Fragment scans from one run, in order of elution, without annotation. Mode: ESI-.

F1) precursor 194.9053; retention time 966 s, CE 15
strong (>30%): 150.9105 150.9165
medium (5-30%): 112.1950 132.9059

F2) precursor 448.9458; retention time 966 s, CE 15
strong (>30%): 168.9897
medium (5-30%): 60.9871 206.8522 212.9814 238.8575 251.8357 254.9698 255.9690 305.0813 406.1284

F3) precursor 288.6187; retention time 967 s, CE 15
strong (>30%): 79.9551 96.9590 99.0044 112.9864 124.0070 211.0431 226.8775
medium (5-30%): 88.9688 207.8583 208.8670

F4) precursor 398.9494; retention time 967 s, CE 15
strong (>30%): 125.0638 156.9548 162.9825 164.9245 168.9906 180.9024 192.0308 224.8171 242.8754 356.2228

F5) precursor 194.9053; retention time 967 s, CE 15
strong (>30%): 131.1487 149.8976

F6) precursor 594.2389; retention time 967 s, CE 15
strong (>30%): 514.2828 515.2852
medium (5-30%): 516.2845
weak (<5%): 130.9648 393.2578 515.6910 594.2408

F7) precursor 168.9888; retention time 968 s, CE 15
strong (>30%): 149.8982 149.9019 163.5846

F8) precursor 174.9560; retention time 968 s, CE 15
strong (>30%): 86.9763 113.9494 139.1923

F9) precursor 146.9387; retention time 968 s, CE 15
strong (>30%): 147.0207

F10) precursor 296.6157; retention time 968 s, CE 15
strong (>30%): 96.9594
medium (5-30%): 116.9289 120.8925 124.0050 168.9894 206.8840 206.9478 209.8633 243.1104 243.8340

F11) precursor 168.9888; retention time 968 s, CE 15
strong (>30%): 149.9002 150.8983

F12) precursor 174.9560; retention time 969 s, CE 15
strong (>30%): 91.0004 129.6642

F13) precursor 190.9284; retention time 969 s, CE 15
strong (>30%): 72.9689 87.9161 96.9342 100.9264 100.9323 105.9581 151.8579 152.1248 174.9158 175.8719

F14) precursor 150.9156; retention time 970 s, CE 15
strong (>30%): 90.1850 117.9492 148.8995

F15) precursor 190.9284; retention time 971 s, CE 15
strong (>30%): 102.9497
medium (5-30%): 58.9599 132.9034 146.9201 148.9218

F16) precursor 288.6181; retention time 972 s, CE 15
strong (>30%): 96.9601 148.9462 193.8395 202.8109 208.8639 224.8355
medium (5-30%): 199.0729 232.9119 256.7253 284.7357

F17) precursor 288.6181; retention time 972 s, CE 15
strong (>30%): 96.9580 124.0071
medium (5-30%): 67.0006 98.9573 138.9436 172.9928 208.8674 224.8028 226.8693 227.8747

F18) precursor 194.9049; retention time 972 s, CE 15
strong (>30%): 102.1033 132.9043 134.9007 148.9009 149.9043

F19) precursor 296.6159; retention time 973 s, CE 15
strong (>30%): 96.9617 125.0559 192.2219 243.1120
medium (5-30%): 88.9574 98.9573 106.9789 139.0804 161.8907 171.7946

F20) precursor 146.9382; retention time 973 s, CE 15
strong (>30%): 75.6688 76.9702 132.9064

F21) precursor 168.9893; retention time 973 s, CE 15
strong (>30%): 109.5090 155.3691 168.9932

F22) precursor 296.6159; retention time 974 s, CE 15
strong (>30%): 81.9550 96.9607 106.9786 124.0091 136.1264 153.8378 160.8897 185.8547 194.8999 233.1346

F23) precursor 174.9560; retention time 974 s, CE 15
strong (>30%): 118.8984

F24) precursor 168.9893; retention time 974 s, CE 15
strong (>30%): 53.3205 118.0284

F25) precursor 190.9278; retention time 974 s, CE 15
strong (>30%): 75.9351 93.9634 97.0434 102.9466 103.0582 115.0974 116.8846 125.1683 132.9052 161.1337

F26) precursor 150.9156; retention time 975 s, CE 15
strong (>30%): 132.9034 148.8939

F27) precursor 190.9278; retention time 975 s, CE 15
strong (>30%): 102.9333 104.9503 161.8951
medium (5-30%): 76.9696 132.9034 146.9042 148.8992

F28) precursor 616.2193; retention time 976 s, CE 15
strong (>30%): 616.2195
medium (5-30%): 212.9993 265.1481 280.2913 294.8743 372.7833 496.2689 497.2725 498.2655 508.1653

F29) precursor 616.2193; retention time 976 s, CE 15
strong (>30%): 496.2704 616.2210
medium (5-30%): 497.2682
weak (<5%): 102.9480 298.8063 434.8987 480.2798 498.2761 530.4008 589.0513

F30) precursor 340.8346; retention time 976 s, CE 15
strong (>30%): 146.8974 150.8958 206.8478 220.8303 255.8937 280.8013
medium (5-30%): 113.9389 130.9272 161.8923 326.2158

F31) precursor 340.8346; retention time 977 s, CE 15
strong (>30%): 206.8499
medium (5-30%): 102.9351 148.9036 150.9165 190.8587 204.8327 207.8475 208.8732 286.8461 293.7672

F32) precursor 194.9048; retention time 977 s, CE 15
strong (>30%): 129.0912 132.9028 145.0372 148.8987 151.1700 190.9685
medium (5-30%): 150.9159

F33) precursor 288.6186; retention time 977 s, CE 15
strong (>30%): 79.9566 96.9607 128.8748 152.8764 153.0558 160.0021 208.8569 226.8753 227.8760
medium (5-30%): 208.8711

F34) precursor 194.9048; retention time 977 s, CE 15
strong (>30%): 71.3260 148.8987 150.9165 151.9118 152.2320

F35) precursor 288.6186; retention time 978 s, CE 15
strong (>30%): 95.9532 96.9574 106.9777 112.9328 136.9358 208.8705 222.8401
medium (5-30%): 151.9145 226.8789 230.8313

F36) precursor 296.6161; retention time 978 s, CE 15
strong (>30%): 96.9602 106.9814 107.9462 263.2408 270.1139 279.0683 280.9046 285.2968
medium (5-30%): 159.8957 164.9415

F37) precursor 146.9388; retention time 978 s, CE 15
strong (>30%): 132.9043

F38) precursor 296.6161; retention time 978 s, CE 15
strong (>30%): 96.9605 106.9828 114.9414 124.0078
medium (5-30%): 94.9813 140.9403 208.8669 224.0789 243.1141 260.1040

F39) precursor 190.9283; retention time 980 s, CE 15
strong (>30%): 71.1013 100.9068 132.9060 145.9148 148.9009 153.0763 174.8657
medium (5-30%): 146.9386 147.9106

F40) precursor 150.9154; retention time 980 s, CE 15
strong (>30%): 76.9687 107.9821 118.9407 148.9004

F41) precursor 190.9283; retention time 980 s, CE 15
strong (>30%): 100.9309 132.9043 132.9077 151.1932

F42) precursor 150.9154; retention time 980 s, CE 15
strong (>30%): 148.9004

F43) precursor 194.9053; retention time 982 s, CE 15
strong (>30%): 139.1190 147.9022 148.8982 150.9138 151.9161
medium (5-30%): 77.1061 132.9172 152.9176

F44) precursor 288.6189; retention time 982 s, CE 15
strong (>30%): 150.9193 208.8686
medium (5-30%): 96.9602 98.9643 116.9939 150.9138 228.8746 244.8848

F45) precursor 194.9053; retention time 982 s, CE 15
strong (>30%): 52.9099 147.8899 148.9001

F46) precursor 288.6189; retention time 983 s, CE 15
strong (>30%): 79.9566 132.9024 144.9196 147.1069 148.9008 194.2332 224.9667 228.8600 242.8245 269.8223

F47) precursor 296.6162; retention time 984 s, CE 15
strong (>30%): 63.0907 96.9582 96.9625
medium (5-30%): 94.9166 111.0728 151.0398 162.8345 178.7855 244.1124 289.2281

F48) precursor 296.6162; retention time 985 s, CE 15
strong (>30%): 96.9599 164.9133 164.9452 188.8583 208.8754
medium (5-30%): 124.0078

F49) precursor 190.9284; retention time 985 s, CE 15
strong (>30%): 56.9448 102.9473 104.9284 146.8962 175.0097 176.0356

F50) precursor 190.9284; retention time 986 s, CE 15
strong (>30%): 102.9495 132.9051 145.9145 148.8999 166.9100

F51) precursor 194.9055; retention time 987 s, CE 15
strong (>30%): 50.0622 76.0825 97.1045 148.9011 163.8695 178.9336
medium (5-30%): 76.9706 115.0289 132.9034 159.8944

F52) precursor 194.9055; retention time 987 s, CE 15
strong (>30%): 70.3030 150.9140

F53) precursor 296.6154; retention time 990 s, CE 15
strong (>30%): 92.9215 96.9595 157.9537 163.8398 187.9223 196.9017
medium (5-30%): 165.9226 194.8848 245.8311

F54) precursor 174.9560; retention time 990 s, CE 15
strong (>30%): 158.9186

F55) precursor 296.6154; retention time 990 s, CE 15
strong (>30%): 96.9618 120.0847 232.8285 279.7846
medium (5-30%): 134.0456 143.9514 150.9138

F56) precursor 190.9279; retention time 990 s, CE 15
strong (>30%): 93.8320 132.9050 149.8334 149.9030
medium (5-30%): 50.6494 111.5141

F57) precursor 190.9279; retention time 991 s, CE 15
strong (>30%): 73.0393 100.9345 128.9088 150.9155

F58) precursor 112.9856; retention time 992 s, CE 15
strong (>30%): 86.6464 95.6501
medium (5-30%): 68.6864

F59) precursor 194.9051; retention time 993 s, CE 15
strong (>30%): 54.9569 134.8651 147.8943 149.9110 152.9023 178.7809

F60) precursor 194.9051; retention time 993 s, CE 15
strong (>30%): 72.3468 141.0559 148.9010

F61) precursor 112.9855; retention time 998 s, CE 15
strong (>30%): 97.1726

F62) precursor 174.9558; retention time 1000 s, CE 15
strong (>30%): 55.7204 142.5537
medium (5-30%): 53.8628 87.1654 113.5052 120.3622 134.7521 154.7922

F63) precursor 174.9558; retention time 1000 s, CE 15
strong (>30%): 130.9649 140.9416

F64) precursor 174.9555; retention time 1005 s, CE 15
strong (>30%): 66.5080 134.9860 164.9884

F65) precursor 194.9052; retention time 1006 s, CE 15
strong (>30%): 70.0081 76.9498 132.9059 152.8943 152.9123 166.9112

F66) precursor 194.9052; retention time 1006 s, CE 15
strong (>30%): 148.9009 152.8969

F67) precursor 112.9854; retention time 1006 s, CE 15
strong (>30%): 77.9171 85.6547

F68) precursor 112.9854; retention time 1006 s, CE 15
strong (>30%): 62.0220

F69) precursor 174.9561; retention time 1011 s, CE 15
strong (>30%): 85.9489 130.9652

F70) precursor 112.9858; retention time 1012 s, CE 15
strong (>30%): 94.3818 95.5212

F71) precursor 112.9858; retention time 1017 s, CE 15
strong (>30%): 53.3792 83.8619 107.4946 110.4538

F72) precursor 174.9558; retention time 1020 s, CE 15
strong (>30%): 138.9436

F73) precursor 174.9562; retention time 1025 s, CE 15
strong (>30%): 120.6923 130.9677 146.9608 158.8992

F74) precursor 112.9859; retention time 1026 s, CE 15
strong (>30%): 61.5314

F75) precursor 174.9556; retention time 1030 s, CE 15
strong (>30%): 105.1784 115.4607 127.7795 130.9670

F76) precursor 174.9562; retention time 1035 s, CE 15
strong (>30%): 124.1231

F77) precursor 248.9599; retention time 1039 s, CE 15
strong (>30%): 76.9706 85.8815 85.8943 147.8914 152.8051 168.8910

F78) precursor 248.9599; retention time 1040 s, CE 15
strong (>30%): 113.2110 130.9095 207.8566

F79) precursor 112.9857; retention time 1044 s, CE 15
strong (>30%): 54.9719 101.0613

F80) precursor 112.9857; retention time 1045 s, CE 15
strong (>30%): 99.9288

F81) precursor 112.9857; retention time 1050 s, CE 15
strong (>30%): 51.5534 76.9466

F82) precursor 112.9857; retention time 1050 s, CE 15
strong (>30%): 50.8042 65.5607

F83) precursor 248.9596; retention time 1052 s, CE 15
strong (>30%): 95.2047 112.4039 138.9051 147.8966

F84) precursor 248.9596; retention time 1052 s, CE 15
strong (>30%): 54.2694 146.9240

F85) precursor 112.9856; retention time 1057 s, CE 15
strong (>30%): 56.4700 70.5267 105.8446
medium (5-30%): 104.6810

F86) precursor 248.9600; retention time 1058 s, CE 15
strong (>30%): 81.0395 145.8329 159.8924 169.8174 183.2228 207.0663
medium (5-30%): 182.8722

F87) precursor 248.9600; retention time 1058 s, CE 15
strong (>30%): 106.5640 152.9193 174.9762 227.6680

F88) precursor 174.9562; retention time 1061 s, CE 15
strong (>30%): 57.0402 102.9705 146.9624 159.9151

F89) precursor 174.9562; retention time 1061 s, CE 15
strong (>30%): 130.9647

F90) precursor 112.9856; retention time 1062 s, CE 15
strong (>30%): 51.1209 52.4522 63.5167 66.6980 73.1543 80.2561 100.3292

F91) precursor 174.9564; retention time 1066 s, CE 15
strong (>30%): 119.7399 129.8453 146.6130 158.9502

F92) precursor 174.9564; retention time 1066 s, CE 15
strong (>30%): 86.9757 137.9343 155.9454
medium (5-30%): 98.2335

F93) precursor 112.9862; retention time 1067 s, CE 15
strong (>30%): 63.0995

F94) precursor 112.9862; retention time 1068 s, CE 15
strong (>30%): 99.9264

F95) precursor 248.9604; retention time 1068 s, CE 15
strong (>30%): 71.0573 134.0242 155.0307 182.8624 185.8683 186.8044 204.8556

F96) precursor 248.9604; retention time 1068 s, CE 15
strong (>30%): 200.8527

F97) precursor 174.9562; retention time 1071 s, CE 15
strong (>30%): 91.0007 159.8941

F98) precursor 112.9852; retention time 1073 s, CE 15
strong (>30%): 99.9275

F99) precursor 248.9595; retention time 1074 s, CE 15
strong (>30%): 54.9560 78.9588 147.8682 150.0317 160.1777 168.8870
medium (5-30%): 142.8993

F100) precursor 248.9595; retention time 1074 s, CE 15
strong (>30%): 112.9859 130.9828 136.9214 136.9354 194.8693

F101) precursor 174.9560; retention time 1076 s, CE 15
strong (>30%): 66.6924 80.0465 86.9767 130.9657

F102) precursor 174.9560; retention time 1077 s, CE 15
strong (>30%): 54.0473 138.9308
medium (5-30%): 155.4978

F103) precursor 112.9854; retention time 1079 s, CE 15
strong (>30%): 93.2053 99.2850 103.5244

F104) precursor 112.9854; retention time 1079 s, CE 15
strong (>30%): 100.8094

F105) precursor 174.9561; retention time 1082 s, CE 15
strong (>30%): 137.8881

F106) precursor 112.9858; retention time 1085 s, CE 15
strong (>30%): 54.6799 104.8020

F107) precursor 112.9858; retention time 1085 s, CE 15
strong (>30%): 67.9903

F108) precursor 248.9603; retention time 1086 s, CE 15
strong (>30%): 174.9232 180.9188 203.2422 204.8593 212.2466 212.8409

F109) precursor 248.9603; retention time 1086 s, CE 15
strong (>30%): 132.9282 136.9330

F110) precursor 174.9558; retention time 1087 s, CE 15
strong (>30%): 78.2751 128.9011 146.4004 158.9209

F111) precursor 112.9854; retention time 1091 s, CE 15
strong (>30%): 82.3890 92.4549

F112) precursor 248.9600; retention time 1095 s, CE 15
strong (>30%): 179.0297
medium (5-30%): 149.0087 187.8981 207.8587

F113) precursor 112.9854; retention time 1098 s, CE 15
strong (>30%): 57.6806 77.2239

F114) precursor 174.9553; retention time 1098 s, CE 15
strong (>30%): 63.7017 87.5560 118.9659 123.2953 163.8143

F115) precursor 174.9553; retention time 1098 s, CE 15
strong (>30%): 130.9646

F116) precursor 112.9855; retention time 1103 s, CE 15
strong (>30%): 53.1869 94.8427

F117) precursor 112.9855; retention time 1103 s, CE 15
strong (>30%): 59.0421

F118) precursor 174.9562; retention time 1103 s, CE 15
strong (>30%): 57.5732 80.5723 92.5419 143.6523
medium (5-30%): 130.9630

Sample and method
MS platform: Waters SYNAPT G2-S
